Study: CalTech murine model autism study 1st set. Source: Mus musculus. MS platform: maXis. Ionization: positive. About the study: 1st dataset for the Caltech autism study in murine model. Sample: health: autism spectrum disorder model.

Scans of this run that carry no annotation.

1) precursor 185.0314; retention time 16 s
86.094 16
86.913 4
90.977 9
119.010 6
124.937 7
124.980 6
125.001 27
125.018 36
125.151 6
126.052 7
143.031 8
162.040 5
166.042 8
167.022 5
179.043 7
181.036 8
185.033 100

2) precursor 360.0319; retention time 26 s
84.081 11
123.049 15
135.019 11
152.057 48
177.110 13
184.073 62
186.012 12
220.031 12
223.985 10
269.026 11
270.892 12
274.081 13
288.939 12
306.067 12
317.005 13
331.016 16
345.050 12
360.035 100

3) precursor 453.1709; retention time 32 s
84.043 12
86.094 29
130.050 17
132.101 100
133.105 17
137.045 23
148.059 15
184.057 11
194.044 13
212.054 19
222.040 15
240.047 20
258.063 19
276.067 27
304.065 32
322.076 97
323.077 12
327.074 11

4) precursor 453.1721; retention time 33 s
84.044 6
86.095 19
130.048 4
132.100 64
137.044 19
148.059 7
174.036 6
194.043 21
212.056 19
222.039 6
240.045 11
258.061 17
276.068 9
286.057 14
304.067 31
322.076 100
323.078 9
378.046 7

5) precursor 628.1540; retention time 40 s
130.048 29
148.060 59
177.032 14
212.054 12
231.039 12
258.061 10
276.068 16
304.061 10
305.098 81
306.098 20
322.076 100
323.083 11
327.079 38
355.071 19
409.081 13
484.124 11
613.162 58
614.166 17

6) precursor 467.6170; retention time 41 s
130.047 15
152.036 15
177.033 27
194.045 23
199.069 10
209.006 10
212.055 17
222.041 11
231.044 49
235.021 32
240.046 22
258.058 29
276.070 19
286.058 28
304.066 46
307.083 17
322.076 100
355.076 23

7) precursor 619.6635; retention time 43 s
131.045 25
136.058 30
181.055 29
215.018 24
229.925 24
233.036 46
237.018 25
247.985 34
306.087 38
358.068 33
393.961 47
539.131 28
540.008 52
560.915 36
599.098 34
613.165 61
616.158 100
617.163 46

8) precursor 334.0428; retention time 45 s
76.042 27
107.950 9
130.047 26
142.033 14
145.063 16
149.058 16
183.967 10
187.054 10
230.991 12
231.047 15
245.029 10
245.065 15
257.069 11
303.025 16
307.072 10
329.030 12
332.240 10
334.043 100

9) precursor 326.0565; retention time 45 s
128.966 14
181.062 29
211.070 15
216.991 14
231.057 14
239.015 12
255.054 14
257.079 17
261.019 12
262.036 15
272.027 30
296.025 16
300.034 15
304.305 13
309.230 14
312.037 12
316.985 13
326.055 100

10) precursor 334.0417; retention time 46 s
130.049 54
136.065 13
149.067 13
185.038 21
189.040 12
206.040 14
212.978 14
224.967 12
226.158 12
230.119 15
231.031 12
242.065 14
267.886 17
290.955 13
297.031 14
303.035 13
326.039 12
334.042 100

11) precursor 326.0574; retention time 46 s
107.994 12
115.078 12
130.062 13
140.000 21
147.117 24
159.949 12
175.097 12
211.042 12
215.996 13
268.105 21
273.033 22
275.029 24
296.058 13
304.282 14
308.027 19
313.010 14
321.080 18
326.055 100

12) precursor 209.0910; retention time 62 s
94.066 41
98.975 11
117.038 13
117.059 9
118.066 9
120.042 9
132.097 9
136.075 31
144.955 9
144.977 10
146.058 18
162.982 10
165.914 10
174.055 31
184.958 9
184.988 12
192.065 100
209.088 53

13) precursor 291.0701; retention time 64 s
131.959 4
153.004 9
159.030 100
160.004 11
161.036 9
166.085 16
173.960 9
174.968 7
187.025 6
207.019 6
226.984 9
249.028 8
254.039 8
272.157 12
289.160 8
291.067 73

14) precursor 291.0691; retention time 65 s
118.089 11
123.102 10
140.068 11
159.026 100
160.027 10
169.011 8
177.093 11
178.916 11
205.056 7
218.116 8
234.986 12
247.121 7
251.960 8
254.035 12
264.951 9
288.897 12
289.118 9
291.073 87

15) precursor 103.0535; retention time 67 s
102.090 6
102.115 10
103.055 100
103.123 4

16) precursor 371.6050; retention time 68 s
84.044 100
130.052 45
137.039 38
150.042 23
168.067 51
177.038 34
178.075 21
179.049 34
208.975 30
211.016 22
215.050 32
220.994 21
223.984 21
231.041 32
235.020 24
239.003 28
307.081 96
340.092 21

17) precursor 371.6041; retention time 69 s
76.038 22
84.964 11
129.144 14
130.048 40
131.051 12
137.046 18
142.030 20
142.052 14
166.086 11
177.027 21
211.018 11
231.042 36
239.003 19
286.085 11
307.083 100
308.092 54
340.085 24
370.024 13

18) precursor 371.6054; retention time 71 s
76.041 7
84.044 19
130.048 51
131.049 28
137.046 7
140.016 9
147.064 7
168.062 7
177.032 12
179.025 8
231.044 24
243.045 7
276.072 10
303.068 8
307.082 100
308.090 26
334.085 9
363.091 18

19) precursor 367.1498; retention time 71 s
137.039 50
160.079 24
167.082 18
170.062 29
182.054 17
184.074 17
188.069 19
202.089 28
230.081 37
236.970 30
247.109 47
254.976 19
258.113 20
306.077 19
315.104 19
332.115 23
350.133 33
367.149 100

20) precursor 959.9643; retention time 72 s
113.110 11
152.058 26
266.997 12
284.103 15
291.074 13
438.042 18
460.081 13
529.941 12
563.966 11
630.070 11
665.482 11
677.973 11
757.877 15
826.992 17
922.105 17
957.971 33
958.003 29
959.972 100

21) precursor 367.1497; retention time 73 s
85.021 11
125.037 14
144.084 29
156.079 31
160.080 13
170.058 19
171.067 11
184.071 17
188.069 15
198.085 22
202.083 30
205.002 11
212.067 18
228.070 21
230.079 26
332.112 17
350.130 20
367.147 100

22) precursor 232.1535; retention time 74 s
85.030 21
91.057 7
144.953 5
153.977 6
158.931 6
162.963 6
166.080 4
168.115 6
170.912 6
173.080 9
180.973 9
180.998 4
188.987 4
204.988 7
207.978 5
208.975 7
209.951 5
232.157 100

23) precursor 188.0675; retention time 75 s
84.951 8
98.975 24
118.968 8
132.955 7
134.996 8
145.969 9
146.997 13
159.970 17
163.961 9
165.009 9
182.003 11
188.069 100

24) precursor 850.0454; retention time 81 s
209.962 4
232.128 3
419.465 6
482.987 3
492.829 4
563.964 8
583.982 6
601.077 3
652.621 4
656.012 3
675.983 14
678.973 4
715.689 4
807.923 4
808.004 100
808.936 3
808.996 9
850.049 40

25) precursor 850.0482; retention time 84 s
234.967 4
254.977 4
388.986 7
505.990 3
543.965 6
563.958 5
564.990 3
655.979 5
675.595 5
675.970 8
676.993 6
687.921 5
808.002 100
808.875 5
808.935 4
808.994 23
848.245 4
850.041 32

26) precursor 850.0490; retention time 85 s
143.000 5
258.961 6
267.199 6
292.926 7
328.965 6
431.949 5
443.963 5
541.973 5
563.966 6
583.969 7
655.967 8
675.975 15
695.981 5
754.028 7
807.999 100
809.001 21
813.346 5
850.047 38

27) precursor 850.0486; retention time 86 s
157.892 5
173.970 5
245.933 6
345.038 7
411.934 7
426.805 6
431.942 5
453.880 5
481.958 6
624.063 5
655.961 8
655.990 6
675.990 14
693.990 5
807.886 5
807.998 100
808.992 18
850.043 36

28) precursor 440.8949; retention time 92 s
84.080 11
90.054 5
129.101 16
130.045 6
134.045 18
140.074 4
147.077 7
189.083 6
203.102 6
227.065 4
240.133 4
327.216 6
433.225 7
434.894 8
435.210 5
438.893 18
439.233 15
440.895 100

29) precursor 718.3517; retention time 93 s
129.101 11
134.045 4
213.125 4
249.072 4
252.071 18
253.081 4
464.085 13
465.072 5
573.340 3
602.806 4
608.302 3
611.810 4
642.827 4
643.323 4
660.822 4
668.821 8
709.842 5
718.352 100

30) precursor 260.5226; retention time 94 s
86.095 17
97.029 100
98.975 18
101.104 10
118.922 13
131.961 10
137.076 10
140.002 11
158.994 13
172.930 11
177.003 20
191.997 14
195.021 11
218.027 13
218.992 14
219.993 12
235.008 12
241.127 11

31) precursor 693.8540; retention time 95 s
116.074 6
127.086 8
155.082 8
245.085 10
252.072 12
264.047 6
288.689 6
429.973 6
441.963 6
451.950 6
464.069 6
464.104 7
583.284 7
627.840 9
636.338 17
685.838 7
687.330 6
693.854 100

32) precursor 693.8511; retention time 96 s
136.065 11
136.080 8
158.060 8
178.063 9
252.074 13
392.705 8
405.163 11
464.091 19
505.239 8
526.781 11
549.737 8
555.796 9
606.826 9
615.319 9
620.521 8
636.338 9
637.353 9
693.858 100

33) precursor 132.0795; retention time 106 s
86.057 5
86.096 10
113.964 12
114.949 5
117.060 5
130.065 3
132.079 100

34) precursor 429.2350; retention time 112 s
84.079 30
86.095 75
116.065 30
127.083 32
129.103 83
155.080 39
157.093 22
173.127 26
185.126 26
213.122 25
227.103 100
231.116 25
245.113 43
314.172 86
339.205 27
424.452 22
426.733 22
427.249 24

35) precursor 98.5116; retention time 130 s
87.004 100
88.023 22
96.008 33

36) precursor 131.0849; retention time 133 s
84.045 6
131.086 100

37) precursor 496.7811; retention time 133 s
86.098 22
120.081 24
155.084 19
169.091 16
187.141 20
223.109 45
229.153 14
245.189 22
261.112 33
331.186 15
332.371 20
333.061 16
425.914 16
447.244 24
486.254 15
494.025 22
495.267 16
496.781 100

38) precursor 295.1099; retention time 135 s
102.035 13
113.059 10
117.068 24
118.086 9
120.079 51
128.058 9
136.060 9
160.078 9
166.086 23
177.026 14
192.101 15
195.097 8
201.003 8
206.064 8
249.091 8
260.172 8
268.889 8
295.112 100

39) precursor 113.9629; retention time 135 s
90.948 22
113.963 100

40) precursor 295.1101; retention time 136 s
85.010 6
102.023 6
102.039 16
119.052 8
121.085 10
146.094 5
166.089 14
171.141 9
178.068 6
184.990 5
199.989 6
204.083 12
206.056 11
209.097 7
229.957 6
235.124 5
249.111 11
295.112 100

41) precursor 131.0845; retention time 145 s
84.893 4
86.095 14
90.901 3
100.942 5
103.037 5
105.026 6
111.969 4
113.966 5
114.842 4
115.052 4
119.011 6
131.085 100

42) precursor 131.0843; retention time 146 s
86.096 10
86.975 4
97.009 5
113.962 12
116.063 7
127.029 6
129.028 6
131.086 100

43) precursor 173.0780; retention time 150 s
84.959 13
127.076 10
129.992 9
130.992 7
131.929 19
136.929 9
141.067 5
142.953 8
149.939 12
150.971 12
155.974 5
173.079 100

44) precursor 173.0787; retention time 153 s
113.092 10
127.113 7
149.941 7
149.962 8
150.018 12
150.972 9
151.935 5
152.968 5
154.962 8
155.983 8
156.069 10
156.980 8
158.092 9
169.944 8
173.078 100

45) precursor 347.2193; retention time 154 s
80.954 9
81.069 9
105.068 8
110.070 12
121.063 9
144.974 11
149.090 12
164.114 10
185.983 9
190.949 9
203.135 11
255.199 11
259.092 10
268.126 9
286.147 11
287.139 9
311.175 8
347.221 100

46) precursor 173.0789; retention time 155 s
93.065 7
98.056 7
112.989 6
127.105 7
129.993 8
130.980 6
131.933 12
136.931 7
142.076 8
149.941 25
150.011 10
151.932 7
158.068 5
167.953 6
167.974 5
173.076 100

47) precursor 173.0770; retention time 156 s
114.075 6
126.036 5
130.992 6
131.928 6
131.969 4
149.892 10
149.940 15
150.019 6
155.099 5
155.977 12
169.956 5
173.078 100

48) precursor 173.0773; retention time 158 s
114.039 9
117.059 8
118.074 7
131.925 9
132.003 10
148.974 10
149.935 19
150.017 35
150.968 15
154.962 14
167.948 8
173.079 100

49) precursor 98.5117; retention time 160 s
77.995 39
87.003 100
95.014 44
96.007 40

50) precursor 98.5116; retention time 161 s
87.003 28
88.678 6
89.597 14
96.010 10
98.512 100

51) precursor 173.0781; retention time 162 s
115.056 10
117.076 14
129.069 12
131.929 23
132.002 14
132.958 10
141.121 5
167.975 11
173.077 100

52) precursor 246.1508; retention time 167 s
87.026 6
97.099 5
105.000 4
117.002 6
124.087 6
129.072 4
142.160 14
153.051 4
183.118 4
189.101 3
200.147 15
218.017 4
218.128 2
229.126 28
246.152 100

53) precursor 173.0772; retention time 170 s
131.002 5
131.934 17
141.126 6
145.985 8
149.943 19
150.013 10
151.938 5
154.961 10
155.143 11
155.982 8
173.078 100

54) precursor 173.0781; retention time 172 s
90.865 8
113.962 5
125.965 6
128.054 5
130.093 6
131.929 9
131.949 4
133.927 12
148.984 7
149.944 21
150.014 5
151.016 8
155.976 7
157.095 5
167.965 7
173.078 100

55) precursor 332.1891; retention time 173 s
79.020 13
86.994 16
97.011 21
110.069 14
135.006 14
177.068 15
216.007 10
227.139 10
229.175 9
236.877 10
244.166 13
245.137 16
286.143 11
297.048 10
304.992 13
323.008 12
330.260 9
332.189 100

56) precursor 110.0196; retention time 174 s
78.000 24
86.006 18
87.005 48
96.009 100
97.865 28
98.014 25
98.048 18
101.013 22

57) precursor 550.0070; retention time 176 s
85.030 15
115.960 36
136.089 20
171.123 16
183.999 16
248.769 16
339.859 15
470.677 16
526.512 25
526.997 100
527.495 22
528.488 17
529.291 18
531.506 21
536.022 17
537.491 15
540.511 25
548.506 14

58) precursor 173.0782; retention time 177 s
90.943 6
131.930 10
132.956 7
143.972 7
149.939 18
149.963 8
150.013 5
151.805 15
151.936 7
154.977 7
155.975 4
167.025 5
167.944 5
173.077 100

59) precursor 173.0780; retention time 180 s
90.901 8
90.949 8
91.057 8
91.900 4
98.973 3
112.940 6
121.965 9
127.980 10
128.967 7
131.928 11
148.074 6
149.002 7
149.938 8
150.015 7
167.013 6
173.077 100

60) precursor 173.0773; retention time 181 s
104.007 4
127.024 11
129.067 6
131.931 10
149.940 6
149.966 5
150.978 7
153.959 6
154.094 5
155.146 6
155.979 7
167.975 8
173.077 100

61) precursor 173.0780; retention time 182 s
131.929 12
142.954 7
149.944 28
155.109 8
173.079 100

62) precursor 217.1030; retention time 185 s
133.928 5
133.961 4
149.009 5
151.941 11
155.977 5
169.136 4
169.952 4
173.981 4
174.927 8
174.959 5
178.929 5
185.092 3
195.017 6
195.969 8
217.103 100

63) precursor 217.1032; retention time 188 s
117.975 8
132.959 8
149.023 5
151.941 10
169.156 7
173.985 6
197.971 5
200.948 6
212.969 7
217.103 100

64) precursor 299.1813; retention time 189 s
81.067 9
136.063 8
147.116 11
148.056 8
174.979 10
195.122 10
207.155 13
214.941 13
237.003 8
240.211 9
244.149 8
249.128 9
259.046 11
279.229 19
280.233 14
297.209 14
297.241 24
299.183 100

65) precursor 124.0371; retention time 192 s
123.054 100
123.079 4
123.118 6
124.039 15
124.086 30

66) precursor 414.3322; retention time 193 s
113.063 12
129.104 29
131.973 13
147.111 13
168.173 10
189.101 13
191.087 10
192.959 13
205.147 14
239.955 11
262.003 12
273.159 10
301.131 12
332.072 11
335.085 12
375.037 12
412.320 12
414.330 100

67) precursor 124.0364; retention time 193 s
123.054 100
123.115 7
124.014 4
124.038 17
124.087 4

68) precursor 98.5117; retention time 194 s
77.002 42
86.007 30
90.943 27
96.008 100

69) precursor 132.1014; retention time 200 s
86.057 12
86.094 54
90.052 9
113.935 6
113.962 19
132.100 100

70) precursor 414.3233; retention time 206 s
85.028 17
119.086 15
121.100 4
123.119 2
135.079 5
144.098 3
145.057 3
150.058 3
153.944 4
173.078 3
177.968 3
212.211 3
284.988 3
300.165 2
373.460 5
377.172 4
408.923 2
414.322 100

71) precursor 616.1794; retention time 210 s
129.071 5
131.071 5
135.079 7
151.094 5
437.194 6
470.261 6
496.158 5
497.156 7
498.144 16
499.158 7
517.451 6
550.091 5
556.284 5
556.979 5
557.159 43
558.154 13
614.185 14
616.172 100

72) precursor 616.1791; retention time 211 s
135.083 4
155.083 4
166.065 4
186.100 4
272.124 4
292.109 5
390.882 4
437.193 14
496.155 4
498.159 6
499.144 7
557.168 28
557.866 4
558.165 13
558.304 5
614.185 10
614.445 6
616.176 100

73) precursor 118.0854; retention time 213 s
91.052 10
118.086 100

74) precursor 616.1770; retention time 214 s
104.102 4
134.066 4
185.171 5
364.969 4
409.104 4
443.259 4
456.005 4
485.143 9
496.162 7
497.148 12
498.161 23
499.143 12
515.948 5
557.159 46
558.170 23
559.165 6
568.169 4
616.178 100
